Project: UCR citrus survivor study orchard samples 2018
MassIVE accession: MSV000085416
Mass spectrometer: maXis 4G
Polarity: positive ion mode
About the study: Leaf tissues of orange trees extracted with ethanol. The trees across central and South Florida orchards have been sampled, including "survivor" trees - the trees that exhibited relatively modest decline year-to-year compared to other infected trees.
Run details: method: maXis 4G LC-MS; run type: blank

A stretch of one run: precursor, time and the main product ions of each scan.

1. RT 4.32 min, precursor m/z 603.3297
Strong (>20%): [81.031, 125.057, 243.172, 345.241, 346.247, 349.141]
Medium (5-20%): [107.086, 183.100, 203.186, 213.055, 227.071, 244.169, 259.094, 263.070, 280.136, 281.078, 282.082, 350.146, 386.107, 390.099, 491.141]
Weak (<5%): [118.973, 119.089, 147.116, 209.798, 261.181, 272.078, 290.081, 335.067, 347.239, 371.109, 381.085, 391.012, 437.452, 507.076, 601.324]

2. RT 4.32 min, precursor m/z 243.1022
Strong (>20%): [131.050, 189.055, 243.103]
Medium (5-20%): [159.042, 160.050, 161.060, 173.067, 175.039, 187.044, 190.056, 199.034, 200.077, 201.056, 202.072, 213.057, 215.110, 228.071]
Weak (<5%): [95.015, 98.974, 103.054, 135.097, 152.061, 159.973, 172.114, 174.060, 177.057, 181.063, 188.040, 195.050, 198.185, 201.004, 214.081, 219.053, 219.076, 229.080, 231.084]

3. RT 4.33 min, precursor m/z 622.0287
Strong (>20%): [622.028]
Medium (5-20%): [272.075, 363.205, 401.115, 539.998]
Weak (<5%): [109.023, 141.017, 154.006, 208.083, 229.959, 234.970, 245.937, 247.938, 274.926, 275.073, 281.060, 301.220, 330.946, 351.963, 354.054, 365.111, 366.116, 392.148, 393.301, 397.138, 399.244, 403.091, 411.980, 412.993, 415.934, 433.527, 461.159, 506.164, 507.162, 558.009, 579.117]

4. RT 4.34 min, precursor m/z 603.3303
Strong (>20%): [81.032, 125.057, 243.176, 345.242, 346.245, 349.142]
Medium (5-20%): [281.078, 299.084, 350.148, 386.113, 491.137]
Weak (<5%): [105.072, 107.083, 183.098, 189.055, 191.181, 198.967, 203.179, 243.008, 244.180, 248.064, 259.096, 272.077, 277.121, 279.117, 290.075, 301.075, 313.214, 327.165, 343.042, 347.249, 379.070, 401.085, 476.136, 490.822, 517.015]

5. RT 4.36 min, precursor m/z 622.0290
Strong (>20%): [622.030]
Medium (5-20%): [227.930, 229.089, 337.941, 392.036, 506.140, 540.006, 558.021]
Weak (<5%): [103.039, 135.009, 165.944, 171.073, 224.910, 225.934, 242.050, 263.070, 274.933, 276.007, 287.076, 287.936, 290.082, 290.921, 296.075, 296.126, 314.964, 331.951, 342.120, 386.105, 393.092, 401.100, 405.147, 410.122, 455.990, 478.006, 505.137, 588.167]

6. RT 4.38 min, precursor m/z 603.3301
Strong (>20%): [81.031, 125.057, 243.172, 345.242, 346.244, 349.142]
Medium (5-20%): [183.100, 281.079, 386.111, 491.147]
Weak (<5%): [121.104, 126.058, 135.005, 147.116, 174.995, 185.045, 203.192, 229.089, 244.175, 259.098, 261.189, 276.084, 278.138, 281.217, 302.947, 303.052, 327.157, 328.165, 331.065, 343.227, 347.249, 350.141, 367.148, 393.135, 490.060, 579.112]

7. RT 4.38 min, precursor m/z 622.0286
Strong (>20%): [622.027]
Medium (5-20%): [229.920, 259.094, 267.945, 269.943, 290.939, 386.113, 401.114, 415.979, 506.149, 558.025]
Weak (<5%): [79.057, 137.093, 138.068, 186.969, 201.054, 206.960, 225.933, 244.922, 254.930, 270.912, 275.074, 281.054, 287.948, 297.219, 373.966, 377.229, 387.112, 395.110, 408.884, 410.113, 415.085, 475.997, 477.985, 539.993, 619.132]

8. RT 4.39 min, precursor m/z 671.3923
Strong (>20%): [243.172, 345.243, 349.141, 350.148]
Medium (5-20%): [81.030, 125.057, 346.242, 347.246]
Weak (<5%): [82.073, 109.098, 117.070, 119.084, 159.040, 204.185, 210.032, 217.054, 226.060, 262.188, 291.137, 293.038, 304.092, 314.070, 331.935, 348.000, 351.140, 351.163, 357.074, 367.168, 396.037, 400.675, 417.128, 427.049, 433.097, 435.141, 451.084, 484.941]

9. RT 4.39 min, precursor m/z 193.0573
Strong (>20%): [134.021, 152.031, 170.042, 179.049, 184.052, 193.056]
Medium (5-20%): [77.038, 89.058, 97.998, 106.023, 107.083, 107.974, 108.051, 112.047, 117.071, 124.035, 128.060, 133.101, 137.085, 143.028, 152.977, 153.003, 153.049, 153.070, 155.094, 161.039, 166.074, 168.977, 169.059, 169.979, 172.028, 177.116, 191.038]
Weak (<5%): [124.018]

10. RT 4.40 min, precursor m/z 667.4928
Strong (>20%): [125.057, 345.241, 346.243, 349.142]
Medium (5-20%): [81.031, 147.115, 154.062, 160.125, 163.146, 164.157, 200.996, 203.182, 233.959, 243.171, 244.174, 272.069, 323.134, 343.226, 343.992, 350.144, 351.178, 379.018, 386.106, 390.034, 400.111, 401.115, 405.097, 429.995, 439.141, 440.168, 482.130, 490.868, 496.098, 565.044, 604.034, 627.190]

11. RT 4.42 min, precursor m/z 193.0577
Strong (>20%): [143.028, 152.027, 161.035, 170.040, 193.060]
Medium (5-20%): [97.990, 117.996, 123.970, 131.974, 134.017, 135.042, 135.066, 146.097, 150.863, 151.121, 152.962, 155.084, 160.076, 163.124, 182.045, 191.052]
Weak (<5%): [142.126, 153.102]

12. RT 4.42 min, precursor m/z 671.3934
Strong (>20%): [345.241, 349.143]
Medium (5-20%): [81.031, 125.056, 163.149, 183.100, 243.175, 303.053, 346.243, 350.144]
Weak (<5%): [141.021, 204.189, 245.821, 264.250, 264.998, 278.999, 282.053, 292.877, 297.987, 316.926, 328.872, 347.141, 347.259, 355.001, 358.115, 378.135, 404.115, 440.080, 441.094, 441.170, 442.126, 452.007, 454.087, 530.523, 541.287, 622.913]

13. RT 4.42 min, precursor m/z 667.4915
Strong (>20%): [81.031, 345.240, 349.140]
Medium (5-20%): [125.056, 151.148, 160.992, 161.015, 164.936, 183.106, 186.035, 242.998, 243.170, 244.172, 261.178, 272.068, 273.044, 310.254, 327.064, 346.244, 349.214, 351.051, 379.071, 401.116, 426.132, 464.653, 566.522]
Weak (<5%): [164.123, 180.056, 250.004, 257.066, 305.013, 385.139, 386.111, 420.914, 458.978, 601.005]

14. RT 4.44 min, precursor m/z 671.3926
Strong (>20%): [243.172, 345.243, 349.142, 350.145]
Medium (5-20%): [81.032, 125.059, 147.121, 213.063, 244.169, 259.105, 267.031, 332.980, 346.240, 347.246, 349.094, 369.419, 422.131, 426.832]
Weak (<5%): [79.053, 203.187, 204.185, 212.085, 229.037, 239.984, 260.944, 281.074, 322.104, 332.059, 349.060, 351.069, 360.986, 384.201, 415.174, 426.136, 490.091, 537.143]

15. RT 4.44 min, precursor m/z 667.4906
Strong (>20%): [243.170, 345.240, 346.245, 349.139]
Medium (5-20%): [81.030, 82.034, 125.058, 141.022, 183.102, 194.930, 201.125, 213.054, 259.098, 260.215, 321.038, 337.129, 337.721, 350.144, 351.080, 387.099, 426.123, 429.124, 450.157, 622.125]
Weak (<5%): [81.072, 156.948, 203.180, 235.086, 275.078, 311.081, 345.192, 353.138, 425.119, 487.192, 490.890, 557.687]

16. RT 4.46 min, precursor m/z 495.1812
Strong (>20%): [229.087, 251.069, 265.086, 267.101, 268.103]
Medium (5-20%): [101.053, 123.082, 171.999, 172.061, 173.081, 176.016, 189.059, 190.086, 205.975, 209.082, 230.088, 231.038, 237.032, 237.111, 258.104, 266.086, 267.068, 269.078, 272.072, 314.919, 340.106, 361.068, 362.094, 373.127, 380.110, 384.088, 387.114, 451.894, 453.020, 463.692, 472.144]

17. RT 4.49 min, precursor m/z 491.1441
Strong (>20%): [230.094, 231.064, 233.074, 251.069, 259.097, 260.099, 265.085, 266.086, 267.102, 386.111]
Medium (5-20%): [86.096, 123.080, 157.106, 189.055, 200.077, 203.061, 213.073, 217.088, 229.082, 249.073, 252.073, 267.049, 279.161, 283.141, 299.158, 303.042, 332.863, 341.058, 355.140, 356.373, 357.156, 377.109, 379.116, 395.120, 399.232, 411.107]

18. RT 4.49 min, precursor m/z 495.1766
Strong (>20%): [251.072, 265.085, 267.101]
Medium (5-20%): [112.986, 119.052, 132.992, 150.892, 168.985, 183.029, 183.077, 202.103, 215.088, 229.065, 237.058, 252.068, 253.074, 259.094, 260.084, 266.086, 271.061, 274.964, 285.110, 286.046, 301.972, 305.084, 312.915, 314.978, 338.996, 341.038, 356.999, 387.113, 388.106, 415.950, 424.045, 448.912, 493.244]

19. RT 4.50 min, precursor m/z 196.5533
Strong (>20%): [134.023, 143.025, 152.031, 161.036, 170.042, 193.055]
Medium (5-20%): [112.025, 115.029, 120.021, 121.034, 128.060, 129.065, 152.060, 155.012, 155.091, 156.058, 157.064, 163.033, 164.046, 172.090, 173.044, 179.045, 179.979, 180.107, 182.047, 191.058]
Weak (<5%): [112.989, 123.015, 139.077, 165.072, 172.908, 180.049, 185.049, 192.023]

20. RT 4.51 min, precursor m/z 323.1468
Strong (>20%): [241.050, 281.079, 282.078, 299.091, 323.146]
Medium (5-20%): [119.048, 155.087, 167.084, 187.037, 201.090, 213.060, 239.070, 285.115, 300.089, 321.146]
Weak (<5%): [85.904, 112.992, 149.015, 189.049, 191.031, 191.052, 193.093, 228.072, 237.080, 237.113, 243.993, 259.096, 263.184, 269.101, 272.069, 281.025, 284.063, 290.003, 290.083, 297.112, 303.096]

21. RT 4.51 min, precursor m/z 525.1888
Strong (>20%): [265.084, 266.086, 267.102, 268.105, 281.077]
Medium (5-20%): [80.950, 121.102, 175.045, 181.051, 203.176, 224.996, 229.094, 261.063, 261.182, 267.022, 268.925, 277.729, 285.037, 293.210, 296.041, 317.136, 322.100, 325.114, 329.206, 358.653, 359.005, 371.102, 377.240, 380.106, 387.113, 401.113, 405.130, 411.140, 432.920, 448.161, 499.005]

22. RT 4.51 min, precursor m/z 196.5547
Strong (>20%): [134.022, 143.024, 152.031, 161.036, 170.041, 179.043]
Medium (5-20%): [103.013, 104.010, 109.095, 118.006, 120.006, 120.025, 128.062, 135.046, 137.096, 138.032, 139.064, 142.045, 145.067, 154.031, 155.089, 157.064, 161.172, 165.081, 169.066, 174.063, 179.111, 182.050, 184.044, 185.060]
Weak (<5%): [115.057, 128.034, 178.126, 180.049, 182.010]

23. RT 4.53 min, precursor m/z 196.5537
Strong (>20%): [134.020, 152.031, 161.035, 170.041, 193.059]
Medium (5-20%): [74.978, 106.026, 109.092, 113.941, 128.065, 129.069, 130.079, 136.084, 137.099, 138.031, 143.027, 150.017, 151.054, 152.062, 155.042, 155.083, 157.064, 158.062, 159.029, 162.131, 167.039, 170.015, 171.033, 173.050, 178.057, 179.052, 182.039, 185.056]
Weak (<5%): [131.957, 141.074, 161.182]

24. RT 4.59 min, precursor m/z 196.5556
Strong (>20%): [134.019, 143.027, 152.031, 161.036, 170.042]
Medium (5-20%): [122.016, 128.064, 129.010, 133.040, 145.023, 149.025, 152.064, 152.983, 159.083, 162.037, 163.034, 164.040, 164.172, 167.010, 179.046, 182.053, 191.054, 193.058, 194.122]
Weak (<5%): [138.061, 147.017, 147.039, 171.044, 174.974, 181.099, 191.218]

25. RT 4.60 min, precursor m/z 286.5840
Strong (>20%): [97.084, 153.067, 159.045, 175.039, 214.060, 229.087, 231.051, 258.079, 265.036, 266.065, 275.076, 284.091]
Medium (5-20%): [111.079, 133.026, 137.062, 147.044, 184.031, 185.062, 195.098, 199.252, 211.081, 213.053, 215.057, 224.127, 239.029, 240.062, 248.056, 250.038, 251.023, 253.025, 259.027, 267.033, 269.778, 273.066, 276.048, 285.042]

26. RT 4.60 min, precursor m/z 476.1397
Strong (>20%): [229.086, 251.069]
Medium (5-20%): [252.075, 269.080, 371.102]
Weak (<5%): [139.026, 147.050, 161.062, 192.944, 195.098, 220.929, 230.093, 245.048, 245.136, 248.058, 251.009, 257.062, 259.126, 266.074, 275.081, 286.046, 290.957, 291.074, 308.885, 335.084, 344.044, 362.094, 362.305, 370.697, 380.944, 411.046, 420.141, 423.685, 443.165, 474.062, 474.416]

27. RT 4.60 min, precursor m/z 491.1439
Strong (>20%): [251.067, 259.099, 260.101, 261.182, 265.084, 281.074, 386.103]
Medium (5-20%): [115.074, 168.043, 189.054, 193.011, 204.997, 206.036, 217.017, 218.072, 226.260, 228.074, 229.085, 229.947, 230.092, 235.137, 251.126, 257.060, 258.058, 264.095, 267.053, 290.970, 313.018, 356.028, 360.025, 368.713, 371.109, 382.206, 387.100, 415.109, 431.038]

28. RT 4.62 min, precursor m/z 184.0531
Strong (>20%): [141.959, 143.026, 152.027, 159.971, 161.037, 170.045, 179.044, 182.054]
Medium (5-20%): [100.992, 101.950, 106.042, 109.103, 113.965, 121.099, 128.950, 130.953, 133.017, 142.965, 143.954, 145.023, 148.010, 154.939, 159.036, 159.951, 164.040, 167.119, 169.048, 178.057, 179.962]

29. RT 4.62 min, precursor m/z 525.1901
Strong (>20%): [265.082, 267.102, 281.078]
Medium (5-20%): [119.089, 120.981, 135.118, 141.025, 146.017, 159.037, 162.019, 165.060, 174.995, 179.048, 197.057, 203.035, 221.037, 232.107, 249.071, 264.052, 268.083, 280.992, 283.107, 297.057, 299.049, 299.087, 306.106, 315.044, 367.074, 369.105, 377.076, 388.111, 393.125, 395.013, 411.674, 491.162, 522.141]

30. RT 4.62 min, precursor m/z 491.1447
Strong (>20%): [251.065, 259.096, 265.085]
Medium (5-20%): [114.062, 161.022, 177.045, 185.234, 189.054, 221.028, 229.050, 229.083, 237.107, 260.102, 261.104, 261.178, 261.322, 263.057, 264.105, 264.997, 266.085, 267.100, 268.114, 272.060, 278.147, 281.079, 332.158, 354.954, 359.066, 378.097, 379.230, 386.116, 389.081, 396.124, 427.121, 477.151, 491.151]

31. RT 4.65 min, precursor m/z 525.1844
Strong (>20%): [265.083, 266.089, 267.101, 281.079]
Medium (5-20%): [132.988, 135.073, 139.005, 142.022, 163.148, 170.041, 188.071, 193.083, 265.152, 266.178, 268.108, 282.085, 283.098, 285.109, 294.140, 297.047, 298.053, 299.086, 301.092, 303.083, 316.030, 323.059, 352.830, 359.025, 362.092, 388.117, 405.134, 408.115, 408.734, 424.472, 499.506, 500.476]

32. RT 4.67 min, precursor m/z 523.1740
Strong (>20%): [189.051, 265.084, 266.091, 281.082]
Medium (5-20%): [115.058, 123.080, 145.046, 194.119, 204.069, 204.182, 229.080, 231.010, 248.062, 253.909, 256.964, 267.104, 271.052, 278.075, 281.041, 282.084, 286.088, 287.063, 294.140, 299.087, 307.105, 311.042, 311.067, 315.030, 349.141, 395.116, 401.125, 403.111, 412.158, 494.985, 498.490, 508.507]

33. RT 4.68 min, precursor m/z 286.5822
Strong (>20%): [213.053, 221.011, 229.088, 266.069, 275.077]
Medium (5-20%): [90.974, 119.048, 157.023, 170.074, 173.062, 175.040, 183.089, 185.062, 197.069, 198.816, 207.016, 210.816, 211.080, 217.049, 220.869, 220.928, 224.855, 227.071, 227.133, 227.209, 230.092, 230.996, 232.003, 232.041, 253.018, 257.065, 257.997, 266.226, 267.030, 277.081, 285.039]

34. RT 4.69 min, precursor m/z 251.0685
Strong (>20%): [251.066]
Medium (5-20%): [198.014, 216.022, 229.090, 249.245]
Weak (<5%): [113.061, 124.889, 125.059, 153.050, 155.001, 187.971, 195.067, 201.075, 229.047, 245.105]

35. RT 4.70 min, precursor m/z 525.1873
Strong (>20%): [231.099, 265.081, 267.101, 281.073, 299.090, 387.117, 405.112]
Medium (5-20%): [187.074, 189.054, 216.954, 229.089, 235.080, 249.114, 251.072, 264.996, 266.071, 266.083, 283.088, 283.120, 285.093, 294.099, 296.292, 297.074, 297.102, 297.155, 302.986, 314.926, 315.105, 322.005, 331.192, 371.107, 388.123, 394.039, 411.133, 413.140, 465.206]

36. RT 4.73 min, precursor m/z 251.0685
Strong (>20%): [251.069]
Medium (5-20%): [98.975, 141.023, 155.095, 162.135, 164.043, 169.087, 191.087, 199.078, 204.953, 229.074, 232.186]
Weak (<5%): [249.300]

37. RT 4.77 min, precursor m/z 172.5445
Strong (>20%): [132.003, 150.015]
Medium (5-20%): [80.994, 88.090, 90.954, 102.972, 118.984, 122.025, 124.989, 125.946, 130.069, 131.845, 132.032, 132.077, 132.153, 143.027, 148.972, 152.031, 155.107, 161.034, 170.038]

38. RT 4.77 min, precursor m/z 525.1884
Strong (>20%): [265.087, 266.086, 267.097, 281.076]
Medium (5-20%): [99.989, 111.080, 172.051, 197.088, 209.076, 218.993, 229.085, 264.983, 266.922, 274.104, 282.081, 283.114, 289.024, 293.111, 297.171, 299.111, 303.090, 308.098, 333.059, 335.183, 340.043, 343.913, 346.013, 361.112, 362.108, 371.107, 394.059, 413.115, 425.015, 429.119, 490.472, 522.140]

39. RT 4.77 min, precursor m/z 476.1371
Strong (>20%): [251.069]
Medium (5-20%): [229.089, 252.070, 259.098, 269.080, 371.107]
Weak (<5%): [88.872, 105.069, 151.111, 156.985, 168.198, 186.125, 187.078, 205.119, 211.079, 213.040, 214.060, 241.840, 245.118, 251.031, 251.159, 257.064, 258.069, 275.078, 283.192, 297.045, 318.118, 351.058, 365.058, 370.339, 371.077, 373.105, 376.884, 380.107, 387.085, 428.928]

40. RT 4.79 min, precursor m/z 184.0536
Strong (>20%): [79.055, 97.966, 109.103, 123.019, 141.959, 143.987, 152.030, 161.041, 170.045, 182.050]
Medium (5-20%): [81.031, 88.932, 92.056, 94.942, 98.987, 99.968, 111.969, 113.945, 123.079, 124.934, 138.020, 149.090, 156.140, 159.043, 159.968, 160.045, 162.034, 162.797, 163.004, 163.084, 164.042, 180.016]
